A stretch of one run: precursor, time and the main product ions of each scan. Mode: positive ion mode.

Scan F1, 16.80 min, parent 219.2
203.0/1000
120.1/123
195.7/111
204.1/90
161.9/67
186.9/64
201.1/48
190.2/46

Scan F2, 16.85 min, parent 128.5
110.9/1000
84.6/184
109.7/158
100.8/151

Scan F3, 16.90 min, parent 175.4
130.2/1000
158.1/883
157.0/717
121.2/249
151.5/238
159.0/148
120.0/134
160.8/120
131.1/115
148.0/111
87.1/74
117.9/67
107.1/52

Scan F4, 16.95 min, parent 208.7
180.9/1000
153.0/112
167.4/92
148.9/85
113.0/81
99.2/56
195.0/54
122.9/47
151.1/46
179.8/42

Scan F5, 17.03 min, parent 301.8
283.1/1000
284.1/149
274.0/112
254.8/61
157.9/56

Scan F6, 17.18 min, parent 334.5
260.9/1000
317.1/554
316.4/306
194.1/283
284.4/206
334.3/194
258.0/176
278.7/171
250.0/163
275.1/144
287.5/135
180.7/126
301.8/122
307.9/102
260.1/95
236.0/88
306.7/83
106.9/67
149.8/59
152.6/57
305.6/57
269.8/56

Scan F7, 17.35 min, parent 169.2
126.9/1000
140.8/630
70.1/469
91.9/276

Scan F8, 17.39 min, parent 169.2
169.1/1000
126.8/403
141.0/227
151.1/213
124.3/179
140.1/20

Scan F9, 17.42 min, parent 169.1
169.2/1000
123.0/148
150.5/131
126.6/108

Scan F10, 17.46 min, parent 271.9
253.1/1000
254.1/918
227.9/896
187.5/796
171.2/612
173.2/599
269.2/527
225.0/520
241.9/498
220.7/480
140.8/455
213.2/442
248.7/426
260.3/418
242.8/416
162.9/412
272.2/411
244.6/396
79.1/381
190.9/319
87.0/254
185.6/244

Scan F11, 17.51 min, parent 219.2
120.1/1000
191.0/864
173.9/264
203.1/221
119.4/116
190.4/79

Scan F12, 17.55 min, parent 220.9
202.7/1000
191.9/489
172.9/424
204.2/210
121.0/179
120.0/169
128.9/153
201.5/151
193.1/119
161.9/99
163.0/89
147.1/84
172.3/83
176.1/79
175.0/77
98.8/67
104.6/64
205.3/61
108.9/46
69.7/45
178.8/45
190.9/43

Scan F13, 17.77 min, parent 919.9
858.9/1000
783.1/737
655.0/734
872.6/732
869.0/722
644.2/656
836.9/609
826.4/601
740.0/561
737.6/504
902.1/388
900.4/377
863.5/357
818.4/292
741.8/245
871.5/224
834.8/223
890.3/195
833.4/158
803.1/135
692.1/135
729.7/112

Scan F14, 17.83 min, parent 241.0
241.1/1000
226.8/979
223.3/728
197.9/617
222.4/541
195.5/392
196.7/389
181.7/371
212.0/359
173.2/312
124.9/258
194.1/255
132.1/229
213.1/226
198.9/207
145.1/193
191.2/187
187.1/140
224.3/140
234.6/131
137.1/124
110.5/116

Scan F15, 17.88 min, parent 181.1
153.1/1000
95.9/133
152.1/60
163.2/58
121.9/56
154.1/54
135.1/46
70.0/46

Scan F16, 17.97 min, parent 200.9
128.8/1000
182.9/359
146.7/162
110.8/132

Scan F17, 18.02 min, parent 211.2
183.1/1000
70.1/328
194.1/238
192.9/209
155.0/203
166.1/162
94.0/127
85.9/122
118.9/102
138.2/90
126.8/79
195.1/63
128.7/57
175.0/57
210.9/52
203.0/41
167.0/40
169.9/40

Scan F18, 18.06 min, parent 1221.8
1090.0/1000
990.0/534
878.1/328
978.0/194
866.2/181
778.0/151
654.1/99
970.1/95
716.4/93
784.2/90
532.3/90
890.1/81
958.3/79
635.2/54
978.8/50
998.0/48
1202.2/42
1085.4/42

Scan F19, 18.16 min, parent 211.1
183.0/1000
194.2/355
70.1/300
166.1/180
154.9/121
138.0/110
86.1/58
193.4/53
113.4/48

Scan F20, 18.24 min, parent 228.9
210.9/1000
146.8/509
128.7/186
229.3/120
193.0/119
140.7/114
209.9/63
199.9/61
86.1/54

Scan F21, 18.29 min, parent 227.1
199.0/1000
85.9/818
209.0/782
181.0/395
171.0/296
227.0/180
136.0/152
152.9/149
210.1/139
182.0/113
113.4/110
198.1/102
143.0/99
99.9/96
213.0/90
154.1/74
204.6/65
190.9/55
158.7/54
117.0/45

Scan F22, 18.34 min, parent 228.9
210.9/1000
146.8/668
128.8/511
210.0/210
193.0/170
110.6/160
140.9/133
200.1/99
228.9/87
145.5/75
100.8/70
205.9/66
128.1/65
85.0/55
204.6/54
186.1/54
199.4/49
137.0/47
181.6/47
83.1/46
114.0/46
85.9/44

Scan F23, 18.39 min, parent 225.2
164.8/1000
207.3/468
181.1/209
196.9/195
137.2/154
206.4/116
168.9/111
184.1/105
120.8/104
202.1/75
107.9/70
92.5/70
182.3/68
165.9/62
98.2/59
195.3/44
220.7/41

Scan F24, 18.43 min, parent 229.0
211.0/1000
146.8/688
128.8/674
210.1/273
192.9/204
228.9/142
85.9/116
140.7/93
71.0/75
110.8/74
204.6/64
101.0/56
201.1/52
181.9/47
187.7/43
114.0/43
183.9/43

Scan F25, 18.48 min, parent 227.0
199.1/1000
209.1/896
85.9/749
226.9/369
181.0/325
153.0/188
210.1/100
136.0/85
171.0/75
198.1/65
218.9/60
152.4/58
158.9/55
130.9/54
100.1/52
220.8/50
183.4/46
225.2/45
143.0/41
68.0/40

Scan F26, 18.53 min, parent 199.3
171.0/1000
154.0/452
72.0/196
126.0/122
170.4/101
199.2/55

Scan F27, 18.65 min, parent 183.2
183.2/1000
154.9/104
138.1/66
156.9/39
126.9/39
164.7/19
69.9/19
150.8/16
159.3/14
98.9/8
162.0/6

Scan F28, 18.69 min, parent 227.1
86.0/1000
209.1/996
199.0/977
226.8/498
180.8/455
209.9/174
136.0/148
171.0/141
208.4/133
152.8/123
185.3/109
182.2/109
100.1/105
143.0/102
198.3/100
112.8/91
183.0/61
69.4/57
114.0/53
99.0/47
193.9/47
225.2/42

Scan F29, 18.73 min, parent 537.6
526.8/1000
537.5/633
468.6/293
280.2/211
344.4/187
332.2/184
498.7/181
504.2/162
386.5/154
323.8/153
510.2/143
512.8/138
500.0/137
349.2/131
369.4/127
530.1/117
298.8/117
363.3/111
496.3/100
330.1/92
477.1/92
523.0/90

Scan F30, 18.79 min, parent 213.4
157.8/1000
185.1/292
70.0/271
184.1/226
195.1/195
183.0/164
71.0/154
196.1/144
140.7/137
168.0/119
213.2/88
156.2/79
171.2/47
177.1/44

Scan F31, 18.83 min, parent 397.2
368.7/1000
341.1/930
378.5/771
369.7/736
387.9/701
351.2/694
335.5/616
289.2/589
250.2/577
390.4/556
218.3/496
379.5/484
391.2/475
251.6/437
380.1/397
255.1/368
353.1/345
315.1/316
342.1/309
351.9/308
200.2/299
203.9/291

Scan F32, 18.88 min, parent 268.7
268.9/1000
223.1/820
251.1/708
226.9/476
250.1/464
225.0/394
245.1/362
201.8/355
233.0/313
235.8/308
208.7/289
184.9/288
253.5/285
160.0/249
150.1/225
169.7/208
194.2/206
241.2/198
166.9/193
239.0/182
198.2/177
255.2/175

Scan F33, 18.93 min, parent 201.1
128.9/1000
182.9/354
110.8/267
146.7/193
128.2/80
172.1/66
173.2/48

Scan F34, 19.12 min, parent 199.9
158.6/1000
176.5/747
175.5/414
154.1/157
183.9/151
171.1/150
185.3/139
152.9/127
136.7/113
86.1/112
194.5/88
124.4/83
180.7/83
142.1/80
74.0/79
200.1/58
132.1/50
109.2/49
142.9/47
181.5/47
125.9/42
171.8/42

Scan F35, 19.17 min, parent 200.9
128.8/1000
183.0/346
110.9/160
146.7/97
173.0/53
182.2/52
176.4/52
158.9/41

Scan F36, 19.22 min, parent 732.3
713.8/1000
648.6/854
560.7/521
695.7/469
691.0/391
663.6/295
685.8/292
684.5/288
617.2/264
703.6/232
704.3/208
639.6/158
676.7/147
644.0/130
724.7/123
621.9/110
706.3/105
512.4/90
496.8/81
647.6/66
702.6/48

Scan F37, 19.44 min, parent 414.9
344.7/1000
383.4/346
345.7/343
367.7/319
329.6/308
342.8/280
372.3/248
275.0/219
291.3/185
401.0/165
147.1/163
396.9/145
395.7/129
293.0/120
202.3/119
323.2/115
399.6/115
285.0/108
240.7/93
130.0/89
338.8/86
379.8/85

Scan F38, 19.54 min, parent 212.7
184.1/1000
183.4/472
86.9/315
188.6/263
194.1/206
195.0/182
170.4/181
185.1/171
155.7/152
70.0/131
119.0/125
70.9/121
85.7/111
127.9/109
129.9/92
181.1/88
182.1/79
138.3/66
94.0/64
139.2/53
71.6/51
166.9/46

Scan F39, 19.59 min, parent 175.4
172.3/1000
148.0/626
124.9/424
165.8/406
175.3/378
119.8/347
130.8/324
158.1/322
170.8/281
157.1/269
110.8/218
82.9/176
109.0/146
70.9/132
99.0/121
128.8/114
132.0/111
116.7/53
158.8/46

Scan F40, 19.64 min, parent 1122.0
990.1/1000
778.1/315
878.0/248
890.0/240
858.0/84
790.1/63
1007.7/62
757.6/57
455.2/52
666.2/40

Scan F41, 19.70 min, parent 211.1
183.0/1000
85.9/317
155.0/275
70.1/254
194.2/235
193.0/155
127.1/70
69.4/47
137.9/47

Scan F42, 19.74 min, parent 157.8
124.7/1000
147.7/406
106.9/302
129.8/102
140.1/95
131.1/87
144.6/80
141.0/64
96.7/61
94.9/56
138.9/55
156.2/43
142.2/40

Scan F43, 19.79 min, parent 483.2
226.9/1000
367.2/528
381.9/507
465.0/337
438.9/333
268.8/307
276.8/285
483.1/268
464.3/204
177.6/183
321.0/179
466.3/170
421.1/127
236.9/122
415.5/100
195.3/83
251.0/78
354.3/56
442.4/55
214.2/45

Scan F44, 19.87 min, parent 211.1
183.0/1000
85.9/389
70.0/353
194.0/281
154.8/182
138.0/179
126.7/104
167.0/69

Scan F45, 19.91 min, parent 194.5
135.1/1000
138.1/710
166.0/334
152.1/295
194.3/240
57.9/169
153.1/156
150.8/117
69.0/104
70.0/96
175.8/86
122.2/70
176.9/62
63.2/60
110.1/49
136.1/45
191.3/44
134.0/43
132.8/41

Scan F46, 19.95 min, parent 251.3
86.1/1000
129.8/840
251.7/455
250.9/383
233.2/239
191.1/169
178.9/164
165.1/127
87.5/115
204.8/84
223.2/83
132.9/78
227.8/70
226.6/50
225.7/50
177.9/48
146.9/42

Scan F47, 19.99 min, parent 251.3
86.0/1000
129.9/914
163.8/143
87.0/109
184.9/89
247.5/89
147.9/88
232.3/79
222.7/76
224.0/62
180.2/56
225.5/50
234.0/50
174.7/48
152.2/48
193.1/47
128.9/42

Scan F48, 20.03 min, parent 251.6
86.0/1000
129.8/850
251.7/109
138.3/93
233.2/88
208.5/74
178.1/73
164.1/63
108.9/60
213.5/52
247.5/50

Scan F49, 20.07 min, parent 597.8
547.3/1000
372.2/575
475.4/377
541.2/324
580.1/256
540.4/238
512.5/200
534.7/197
559.0/147
522.9/117
533.0/48

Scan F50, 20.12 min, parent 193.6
135.0/1000
165.1/300
151.1/272
83.0/237
175.9/229
193.4/228
191.9/220
56.1/211
152.0/183
147.4/145
175.1/138
58.0/135
134.3/109
90.8/78
113.0/57
137.7/42
120.4/41

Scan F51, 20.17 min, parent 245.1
217.0/1000
120.1/742
70.0/144
200.1/104
228.2/70
118.8/51
188.9/48

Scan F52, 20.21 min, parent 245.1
217.0/1000
120.1/803
70.0/102
200.1/67
121.0/58
216.4/51
188.8/51
152.9/50
218.1/42

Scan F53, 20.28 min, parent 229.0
211.0/1000
128.8/627
210.2/586
200.0/556
229.2/545
201.1/527
171.2/320
182.0/235
184.1/192
182.9/183
193.0/141
214.8/130
146.9/114
141.0/110
85.8/101
87.2/95
154.0/86
186.7/67
176.7/59
211.7/52
167.1/51
180.6/50

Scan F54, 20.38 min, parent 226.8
209.0/1000
199.1/853
85.9/687
181.0/457
135.8/272
158.9/118
99.9/114
210.1/113
171.0/111
166.1/91
180.2/87
164.1/78
152.8/75
108.9/68
224.1/65
116.7/53
202.6/52
95.9/48
194.4/46
197.7/45
137.1/42

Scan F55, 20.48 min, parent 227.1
85.9/1000
209.1/878
199.1/794
180.7/562
153.1/182
198.3/176
100.1/173
210.2/163
136.0/158
68.1/133
170.8/129
143.0/106
159.0/104
135.2/66
112.6/64
208.3/62
128.8/58
185.1/58
117.2/51
227.0/49
203.6/43

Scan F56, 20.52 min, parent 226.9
209.0/1000
199.0/817
86.0/674
181.1/554
210.1/207
152.9/152
158.7/145
67.9/104
100.1/76
136.0/62
212.4/59
95.9/57
167.5/50
113.9/44

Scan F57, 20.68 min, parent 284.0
130.1/1000
132.1/329
152.9/190
238.8/66
170.1/64
256.2/49

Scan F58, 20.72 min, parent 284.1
130.1/1000
132.1/260
152.9/184
170.1/97
238.8/60
255.9/56

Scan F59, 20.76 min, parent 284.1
130.1/1000
132.1/430
153.0/141
170.0/107
255.2/46

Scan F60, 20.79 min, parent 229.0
211.0/1000
128.8/691
146.7/671
210.0/210
192.8/205
141.0/180
110.7/104
86.0/88
229.1/75
200.0/67
83.0/60
201.0/53
182.1/53
101.0/48
209.2/43
214.8/41

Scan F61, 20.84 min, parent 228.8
211.0/1000
128.8/573
146.8/538
210.1/228
186.8/143
200.1/112
193.0/107
145.4/95
100.9/79
112.9/71
140.8/60
182.2/59
110.8/48
212.2/47
195.8/43

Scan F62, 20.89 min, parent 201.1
128.7/1000
182.9/345
111.0/220
146.8/220
159.0/53

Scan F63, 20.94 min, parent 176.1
158.0/1000
118.1/479
130.2/110
159.2/49
129.5/46

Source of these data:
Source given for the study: lichen-associated bacterial communities
Acquired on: Ion trap LC/MS Thermo
Preparation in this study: Bacterial extracts analysed by LC-MS on a Thermo ion trap instrument in positive ionisation mode.
Method: positive mode, ion trap LC-MS
Data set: lichen-associated bacterial communities extracts positive mode
